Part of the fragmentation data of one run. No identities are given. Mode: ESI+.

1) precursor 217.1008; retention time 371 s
92.9016 : 17
174.9561 : 8
217.1003 : 100

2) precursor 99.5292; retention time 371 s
79.0189 : 22
88.0214 : 100

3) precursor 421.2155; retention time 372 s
111.0654 : 13
220.9380 : 11
251.1575 : 12
253.1226 : 11
321.2186 : 11
333.1442 : 14
341.2609 : 100
342.2663 : 16
343.2701 : 17
354.8853 : 12
365.1291 : 13
365.6884 : 15
365.8540 : 14
389.0768 : 11
409.1679 : 15
419.1740 : 65
419.2736 : 13
421.2118 : 17

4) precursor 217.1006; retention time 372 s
135.0494 : 9
147.8493 : 3
174.9706 : 10
176.9760 : 5
217.1045 : 100

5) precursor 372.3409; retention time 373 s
81.0770 : 2
95.0826 : 2
177.1153 : 2
183.1490 : 1
190.9492 : 2
268.2655 : 4
283.2615 : 100
284.2664 : 26
285.2660 : 2
286.1905 : 2
297.2883 : 2
310.3165 : 2
318.1610 : 2
337.1991 : 5
353.1649 : 3
354.1611 : 2
355.2212 : 2
361.0403 : 2

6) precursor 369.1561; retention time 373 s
109.1035 : 20
136.9182 : 18
172.9470 : 34
174.9799 : 16
190.9554 : 20
208.9708 : 35
209.0269 : 20
226.0976 : 18
283.2611 : 49
290.8837 : 20
296.3005 : 52
327.2045 : 15
345.2276 : 15
351.1515 : 28
353.1851 : 15
367.2605 : 16
367.3679 : 52
369.1599 : 100

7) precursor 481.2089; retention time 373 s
233.0679 : 7
251.0857 : 4
261.1688 : 5
287.1860 : 12
309.2789 : 5
313.1984 : 4
331.2107 : 11
357.2303 : 8
375.2416 : 28
376.2578 : 6
387.8447 : 9
390.4004 : 5
401.2538 : 5
402.2518 : 7
413.3446 : 5
419.2634 : 26
479.2738 : 4
481.2140 : 100

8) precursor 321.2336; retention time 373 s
85.1000 : 20
234.8566 : 7
277.0882 : 12
283.2735 : 21
286.8854 : 8
289.9264 : 17
292.1584 : 18
292.8921 : 22
302.1941 : 15
303.2824 : 14
319.1783 : 14
321.2373 : 100

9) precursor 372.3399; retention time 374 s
116.1074 : 2
149.1283 : 2
192.8754 : 2
255.2196 : 1
262.1344 : 2
283.2612 : 100
283.3286 : 2
284.2660 : 26
285.2899 : 2
310.3092 : 2
335.2883 : 2
337.2759 : 2
338.1789 : 1
344.8521 : 2
352.1870 : 1
355.2836 : 1
370.1855 : 1
370.2806 : 2

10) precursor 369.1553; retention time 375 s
91.0558 : 21
98.1021 : 15
172.9437 : 35
190.9504 : 40
208.9643 : 19
214.9664 : 14
215.0524 : 15
269.1055 : 17
283.2660 : 27
296.2879 : 31
308.9111 : 12
308.9923 : 16
322.2820 : 14
322.3156 : 12
325.3271 : 15
351.1488 : 12
363.8474 : 25
369.1592 : 100

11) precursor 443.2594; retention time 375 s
95.0890 : 13
151.0961 : 12
160.0951 : 12
195.1196 : 12
215.0310 : 11
215.1293 : 10
227.1988 : 12
343.3401 : 15
348.8578 : 10
355.7094 : 16
363.3116 : 100
363.4061 : 12
364.3100 : 23
378.8003 : 11
383.1600 : 14
386.1468 : 12
414.7118 : 11
428.3491 : 10

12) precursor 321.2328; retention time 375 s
155.1880 : 44
157.9236 : 100
177.0853 : 37
227.0536 : 42
231.0516 : 66
242.9449 : 16
247.0934 : 16
268.8748 : 52
274.1839 : 48
275.1536 : 48
277.0855 : 72
277.1400 : 30
294.9727 : 36
301.1301 : 57
303.2227 : 57
305.9565 : 12
314.0795 : 99
316.0868 : 75

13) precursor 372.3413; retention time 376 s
97.0967 : 2
138.9162 : 3
202.0492 : 3
211.1134 : 2
238.1626 : 2
263.2555 : 2
268.2622 : 3
275.1550 : 1
276.8841 : 2
282.8258 : 3
283.2618 : 100
284.2634 : 25
286.2717 : 2
293.1667 : 2
311.1671 : 2
370.1646 : 2
370.4071 : 2
372.3466 : 89

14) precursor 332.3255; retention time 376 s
77.0047 : 1
91.0547 : 4
93.0674 : 2
98.0576 : 2
240.2672 : 15
241.2737 : 4
257.1353 : 1
268.1665 : 1
295.1575 : 1
299.9011 : 2
303.1702 : 2
313.1308 : 1
314.1372 : 1
327.1923 : 2
330.3164 : 1
332.3299 : 100

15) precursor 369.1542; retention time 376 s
172.9451 : 70
175.0744 : 39
190.9521 : 77
192.9475 : 63
271.0802 : 31
271.1857 : 36
275.1501 : 45
283.2643 : 100
296.3007 : 36
323.6591 : 10
324.3193 : 22
333.1377 : 25
334.1385 : 43
348.1545 : 57
351.1619 : 53
352.1569 : 64
367.3824 : 30

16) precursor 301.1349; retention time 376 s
153.0905 : 12
194.0652 : 9
265.2176 : 10
266.9098 : 4
275.1430 : 12
284.8829 : 7
293.1678 : 13
295.1668 : 5
299.2751 : 7
301.1376 : 100

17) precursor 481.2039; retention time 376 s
89.0567 : 32
107.0714 : 34
155.0140 : 30
225.1529 : 41
233.1691 : 30
240.1107 : 40
248.9525 : 33
257.1483 : 31
261.1758 : 70
279.1750 : 36
283.2643 : 100
326.1945 : 30
349.2334 : 38
355.1596 : 33
401.2569 : 38
419.2680 : 30
444.9973 : 41
465.3224 : 35

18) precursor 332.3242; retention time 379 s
91.0517 : 39
97.1027 : 21
131.0858 : 32
164.0454 : 15
165.0452 : 31
217.0340 : 35
240.2665 : 100
241.2698 : 59
252.0824 : 29
262.8755 : 33
294.8970 : 28
312.3724 : 21
313.2881 : 34
329.1794 : 9

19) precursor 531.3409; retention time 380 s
133.0877 : 37
227.1845 : 29
259.1888 : 30
341.8961 : 36
355.3155 : 32
386.2482 : 32
420.8289 : 35
445.0363 : 25
449.2641 : 24
463.8430 : 33
464.4939 : 34
464.8075 : 28
485.2426 : 29
498.5022 : 27
502.3177 : 25
507.4973 : 100
523.3119 : 31
529.2327 : 39

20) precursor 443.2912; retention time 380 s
157.0987 : 5
194.1200 : 5
253.1799 : 4
283.1840 : 4
299.2357 : 5
324.3390 : 6
341.1851 : 5
355.0551 : 6
367.3917 : 9
368.2336 : 6
371.3357 : 7
371.6981 : 4
379.0301 : 5
392.2750 : 6
410.4595 : 7
425.1807 : 9
435.7352 : 5
443.2927 : 100

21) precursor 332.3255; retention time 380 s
139.1357 : 12
198.9372 : 4
240.2587 : 10
241.2678 : 14
265.1292 : 3
269.2372 : 11
293.0791 : 8
304.1673 : 9
310.9377 : 7
314.2947 : 6
316.8799 : 5
332.3273 : 100

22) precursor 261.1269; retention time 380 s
170.1625 : 12
232.0275 : 10
244.2412 : 12
261.1303 : 100

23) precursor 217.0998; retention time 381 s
185.0070 : 6
196.0107 : 2
205.7637 : 7
217.1036 : 100

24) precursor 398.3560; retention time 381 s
119.0836 : 3
177.0841 : 4
189.0746 : 2
232.9341 : 4
233.0780 : 2
292.9005 : 3
296.2930 : 2
308.8809 : 4
309.2794 : 73
310.2832 : 15
316.1792 : 3
340.8837 : 3
352.1494 : 2
355.1588 : 2
368.8799 : 2
375.2359 : 2
376.2366 : 3
398.3606 : 100

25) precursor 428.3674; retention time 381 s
161.0042 : 9
176.1342 : 12
177.0450 : 11
259.1611 : 10
261.1825 : 9
309.2798 : 100
310.2927 : 10
310.3145 : 10
312.8777 : 13
315.1902 : 11
315.8453 : 11
332.8730 : 11
380.8662 : 14
408.7372 : 10
409.3244 : 12
413.0056 : 10
426.3647 : 10
428.3712 : 50

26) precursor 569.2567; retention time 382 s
133.0858 : 11
189.1736 : 9
190.1210 : 9
215.0662 : 7
232.1294 : 10
251.0778 : 7
277.0909 : 14
365.3300 : 8
412.0984 : 8
468.3460 : 6
486.1285 : 7
489.3107 : 18
506.5360 : 7
508.3734 : 12
516.2823 : 8
535.9432 : 7
566.6312 : 7
569.2644 : 100

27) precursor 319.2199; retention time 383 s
195.1115 : 4
223.9321 : 23
248.0273 : 12
259.8727 : 15
270.8912 : 10
281.9091 : 13
290.8947 : 17
295.0781 : 8
299.9060 : 15
317.1887 : 11
317.2299 : 9
319.2226 : 100

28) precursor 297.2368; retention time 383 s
90.0639 : 12
95.0852 : 35
167.1054 : 16
183.1383 : 100
184.1446 : 12
224.2249 : 5
228.8329 : 4
233.0708 : 12
243.2125 : 7
251.2322 : 29
252.2316 : 23
260.1370 : 17
279.2290 : 38
280.2368 : 13
281.0461 : 25
281.1417 : 17
286.0262 : 6
297.2379 : 45

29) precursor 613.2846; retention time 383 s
121.0656 : 8
177.1080 : 11
225.0464 : 7
251.0723 : 7
307.0021 : 7
309.2795 : 9
337.8703 : 6
342.8501 : 9
366.8622 : 7
415.8193 : 8
446.3076 : 6
470.2063 : 6
480.8427 : 6
494.2936 : 7
524.1313 : 6
533.3380 : 13
544.4088 : 9
613.2930 : 100

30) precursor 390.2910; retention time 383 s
150.1349 : 65
162.1048 : 72
213.0381 : 77
227.1270 : 87
232.8571 : 100
274.8901 : 54
292.8947 : 79
308.2559 : 64
309.2871 : 57
311.1311 : 50
311.2463 : 72
329.1799 : 62
359.8751 : 75
364.0259 : 49
368.9034 : 76
370.8746 : 44
372.7798 : 64
380.2288 : 71

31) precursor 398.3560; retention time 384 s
97.0301 : 2
97.1019 : 2
123.1128 : 2
125.0949 : 2
149.1299 : 2
269.2274 : 2
282.1437 : 2
289.9629 : 2
295.1535 : 2
305.1948 : 2
309.2771 : 60
310.2202 : 2
310.2817 : 11
311.2883 : 2
316.1485 : 2
378.9703 : 2
386.8684 : 2
398.3614 : 100

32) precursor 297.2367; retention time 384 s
97.0928 : 14
109.0971 : 35
153.1279 : 17
163.1476 : 18
167.1090 : 17
183.1388 : 26
184.1416 : 14
202.1031 : 13
239.2359 : 16
245.0711 : 17
251.2362 : 12
252.2346 : 19
254.2842 : 14
262.2192 : 15
279.2300 : 100
284.9055 : 38
285.0034 : 25
297.2394 : 29

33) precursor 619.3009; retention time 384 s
101.0606 : 6
131.0701 : 9
133.0840 : 11
169.2106 : 6
177.1109 : 12
195.0662 : 6
209.0889 : 5
281.2467 : 8
286.0927 : 5
287.1452 : 8
313.0581 : 5
349.2357 : 5
481.1259 : 9
499.3546 : 9
539.4119 : 5
550.1823 : 5
617.4390 : 14
619.3101 : 100

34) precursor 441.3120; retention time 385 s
139.0483 : 100
145.1047 : 90
173.0963 : 71
200.0528 : 87
212.9453 : 87
221.1343 : 79
241.1865 : 68
250.9119 : 87
251.0743 : 93
269.1473 : 74
325.7869 : 66
326.2223 : 72
334.7878 : 69
347.8425 : 100
361.3802 : 72
372.8268 : 67
381.2779 : 76
387.2430 : 78

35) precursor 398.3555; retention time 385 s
109.1027 : 6
139.0717 : 6
193.1967 : 5
193.9466 : 6
253.9082 : 6
279.1216 : 6
279.1589 : 6
297.1860 : 5
309.2793 : 100
310.2794 : 24
311.2871 : 10
315.1854 : 10
317.2490 : 5
346.9685 : 5
357.2288 : 10
371.2064 : 7
375.2381 : 10
377.2393 : 5

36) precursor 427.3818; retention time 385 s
95.0808 : 1
123.1141 : 1
171.1386 : 1
280.2146 : 1
284.1404 : 1
285.1483 : 1
303.1796 : 2
309.2804 : 1
316.2259 : 1
324.3255 : 100
325.3266 : 21
326.3315 : 5
330.8774 : 2
333.1886 : 2
354.8228 : 2
370.8756 : 1
425.2811 : 2
427.3854 : 20

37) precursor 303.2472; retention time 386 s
81.0760 : 19
95.0839 : 22
97.1117 : 18
137.1317 : 16
171.1398 : 20
175.9292 : 19
193.1941 : 12
211.2003 : 100
250.9351 : 20
277.1010 : 14
285.2396 : 72
285.2826 : 6
286.2865 : 16

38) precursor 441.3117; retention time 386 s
153.0380 : 100
154.0148 : 79
175.0668 : 88
201.8670 : 63
225.1473 : 80
251.0817 : 62
254.8853 : 60
288.2034 : 88
304.9676 : 57
307.3402 : 73
321.9210 : 98
340.3092 : 71
345.2180 : 73
385.1707 : 63
400.2048 : 72
408.1864 : 79
412.8333 : 76
427.9180 : 97

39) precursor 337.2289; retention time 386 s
117.0902 : 9
135.1104 : 3
136.0719 : 15
214.0823 : 17
235.0764 : 9
273.0109 : 14
277.0716 : 30
278.2116 : 18
290.1146 : 19
318.9845 : 19
320.9203 : 15
337.2303 : 100

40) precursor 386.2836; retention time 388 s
84.0482 : 2
85.0475 : 2
102.0553 : 21
130.0496 : 78
131.0551 : 5
148.0593 : 100
148.0980 : 3
149.0625 : 7
150.0588 : 3
239.2342 : 9
240.2381 : 3
302.9716 : 2
324.3231 : 20
325.3293 : 8
363.1349 : 2
367.8817 : 2
368.2784 : 6
384.2409 : 2

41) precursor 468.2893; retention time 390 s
89.0578 : 87
127.1472 : 35
133.0871 : 56
177.1136 : 97
188.1006 : 100
199.0976 : 37
213.2252 : 39
283.1732 : 59
309.2759 : 36
360.2367 : 34
368.4046 : 34
373.2087 : 88
443.3179 : 30
451.2279 : 37
457.3089 : 91
465.2894 : 81
465.7982 : 35
466.2986 : 92

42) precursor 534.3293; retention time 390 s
133.0844 : 33
144.0782 : 6
185.1507 : 8
253.2141 : 11
379.2239 : 8
388.2196 : 7
457.2400 : 7
465.7902 : 13
476.6524 : 6
485.4845 : 6
488.2576 : 7
489.9232 : 9
497.3712 : 6
531.3873 : 100
531.5862 : 7
532.3254 : 11
532.3911 : 84
534.3351 : 34

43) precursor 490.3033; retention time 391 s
133.0991 : 6
211.2002 : 6
213.1336 : 6
223.0524 : 7
253.2179 : 7
258.9464 : 6
301.1641 : 6
316.1626 : 6
341.2207 : 6
353.8281 : 8
424.2748 : 8
445.3048 : 8
451.1981 : 6
487.3001 : 9
487.3632 : 100
487.8102 : 17
488.2965 : 12
488.3639 : 66

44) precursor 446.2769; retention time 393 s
89.0609 : 21
117.0873 : 11
126.0241 : 11
253.2195 : 24
289.1551 : 12
329.2081 : 12
333.2192 : 10
419.8464 : 11
422.2176 : 11
422.8298 : 14
423.2194 : 14
426.7524 : 11
435.8044 : 15
443.2757 : 18
443.3319 : 19
443.3787 : 11
444.3310 : 30
446.2815 : 100

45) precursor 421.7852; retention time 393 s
109.1018 : 58
131.0697 : 51
133.0850 : 99
173.1543 : 45
177.1114 : 64
197.1054 : 42
239.1449 : 100
239.2579 : 43
262.1292 : 42
267.1209 : 75
277.0858 : 46
333.1860 : 55
377.2163 : 63
379.2083 : 40
403.1645 : 52
406.2149 : 51
411.8535 : 40
413.2866 : 58

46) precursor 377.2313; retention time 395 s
152.0563 : 5
183.0761 : 11
189.0464 : 5
207.0528 : 6
218.0976 : 6
251.0808 : 13
254.8721 : 6
255.1135 : 9
267.1734 : 5
277.0857 : 8
279.0991 : 5
321.1202 : 8
329.1832 : 5
339.8905 : 6
366.6909 : 6
369.8687 : 6
375.2481 : 10
377.2344 : 100

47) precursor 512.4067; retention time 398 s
89.0604 : 8
117.0919 : 2
133.0852 : 21
177.1120 : 9
178.1144 : 3
213.2201 : 2
221.1368 : 4
239.1422 : 2
257.2465 : 6
258.2427 : 2
283.1735 : 3
301.2750 : 5
327.2018 : 11
451.3576 : 2
495.3878 : 100
496.3910 : 31
497.3942 : 6
507.4973 : 3

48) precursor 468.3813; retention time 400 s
89.0618 : 7
133.0852 : 11
171.1422 : 4
177.1094 : 6
221.1298 : 3
239.1559 : 4
257.2474 : 7
273.8791 : 3
283.1731 : 13
284.1794 : 3
407.3364 : 4
408.3375 : 3
422.9199 : 3
451.3629 : 100
452.3640 : 31
453.3697 : 4
453.6551 : 3
468.3874 : 45

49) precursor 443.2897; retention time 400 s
170.1562 : 80
177.0322 : 62
213.9987 : 56
225.2175 : 73
231.2060 : 51
247.0901 : 68
309.2785 : 100
316.1655 : 66
321.1214 : 86
327.1711 : 65
328.2096 : 66
357.1739 : 59
362.2602 : 58
368.3334 : 69
379.0210 : 63
423.3729 : 50
428.1524 : 63
441.2424 : 56

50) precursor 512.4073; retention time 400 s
89.0598 : 23
97.0984 : 26
121.1008 : 32
133.0890 : 29
281.2534 : 23
299.0698 : 27
308.0716 : 25
339.9711 : 27
383.1851 : 24
386.4756 : 24
417.2309 : 22
446.8472 : 44
455.3141 : 25
495.3876 : 28
496.3783 : 28
498.9959 : 23
509.9635 : 39
512.4096 : 100

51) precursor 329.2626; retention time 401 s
81.0648 : 8
83.0877 : 8
95.0847 : 16
97.1002 : 8
107.0835 : 25
109.1002 : 16
121.0994 : 36
135.1159 : 14
137.1325 : 30
149.1351 : 12
177.1627 : 12
219.2093 : 69
237.2189 : 100
238.2207 : 19
245.2067 : 9
255.2292 : 10
267.1941 : 8
311.2610 : 45

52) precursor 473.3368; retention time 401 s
109.1012 : 48
122.0918 : 55
188.1014 : 54
205.0777 : 57
207.0485 : 58
212.2176 : 47
251.0754 : 44
255.2360 : 45
278.1466 : 100
293.2073 : 55
295.8201 : 48
324.8450 : 47
331.1914 : 45
345.2025 : 51
353.1582 : 55
443.8413 : 55
455.7764 : 53
471.2350 : 52

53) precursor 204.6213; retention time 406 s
85.0983 : 13
95.0892 : 16
97.0630 : 16
113.0831 : 19
119.0023 : 22
123.1155 : 13
130.9991 : 19
137.1332 : 15
149.0104 : 61
151.1505 : 13
153.0136 : 21
167.0211 : 100
169.1547 : 38
172.9648 : 20
184.1125 : 20
185.0290 : 11
202.1158 : 20

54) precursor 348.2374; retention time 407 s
111.0417 : 79
121.1039 : 90
136.1200 : 80
220.1763 : 62
230.1370 : 72
237.0575 : 56
238.2098 : 75
239.2287 : 70
241.9418 : 96
271.9249 : 71
307.1204 : 100
313.2534 : 54
328.2709 : 67
331.2641 : 54
331.2933 : 68
333.3038 : 69
346.2249 : 76
346.7017 : 68

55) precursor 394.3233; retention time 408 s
112.1095 : 4
136.1189 : 5
195.1216 : 5
222.1768 : 3
259.2364 : 5
266.2404 : 8
283.0839 : 5
328.1485 : 4
329.0772 : 4
346.0068 : 3
348.3194 : 20
349.3284 : 5
360.6863 : 5
361.2114 : 4
377.3092 : 5
392.3130 : 100
392.7940 : 4
394.3285 : 100

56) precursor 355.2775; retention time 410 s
95.0856 : 31
102.1096 : 22
133.0995 : 23
137.0975 : 23
149.1351 : 60
151.1398 : 30
179.1809 : 51
181.1644 : 29
183.1369 : 23
189.1773 : 45
203.1798 : 24
245.2238 : 91
263.2336 : 52
308.9081 : 23
337.2729 : 74
338.2820 : 51
353.3040 : 30
355.2747 : 100

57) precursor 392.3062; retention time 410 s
145.0458 : 11
215.1396 : 9
251.0805 : 9
261.1003 : 7
289.0960 : 7
326.8781 : 12
335.0017 : 8
353.2913 : 9
355.2322 : 9
357.2971 : 10
374.1248 : 6
377.3405 : 7
392.3102 : 100

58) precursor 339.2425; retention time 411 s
188.9123 : 40
198.2150 : 44
200.2329 : 98
222.9198 : 100
226.1226 : 14
297.1670 : 87
301.1850 : 56
303.1803 : 60
315.1737 : 55
337.0756 : 33
337.1095 : 98
337.2628 : 70

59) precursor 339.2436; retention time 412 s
131.9765 : 31
167.0337 : 65
203.0194 : 47
219.0503 : 71
234.1326 : 39
269.0124 : 18
269.1093 : 50
274.8894 : 62
297.1784 : 56
307.1080 : 34
312.3717 : 100
327.9126 : 46
337.1065 : 69

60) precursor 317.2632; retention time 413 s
137.1308 : 21
198.0931 : 43
225.2249 : 100
226.2373 : 27
269.1685 : 23
294.9764 : 20
297.2540 : 15
298.0603 : 9
299.1086 : 27
299.2533 : 74
299.2916 : 33
300.2573 : 53
302.9544 : 7
307.2262 : 28
317.2645 : 12

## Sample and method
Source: Homo sapiens
Mass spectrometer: maXis
This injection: extract: ethanol-water 1:1; clinical group: healthy; material: facial skin swab; method: C18 reverse phase, ESI positive, maXis
Title: Shiseido skin samples
Keywords: skin, beauty products
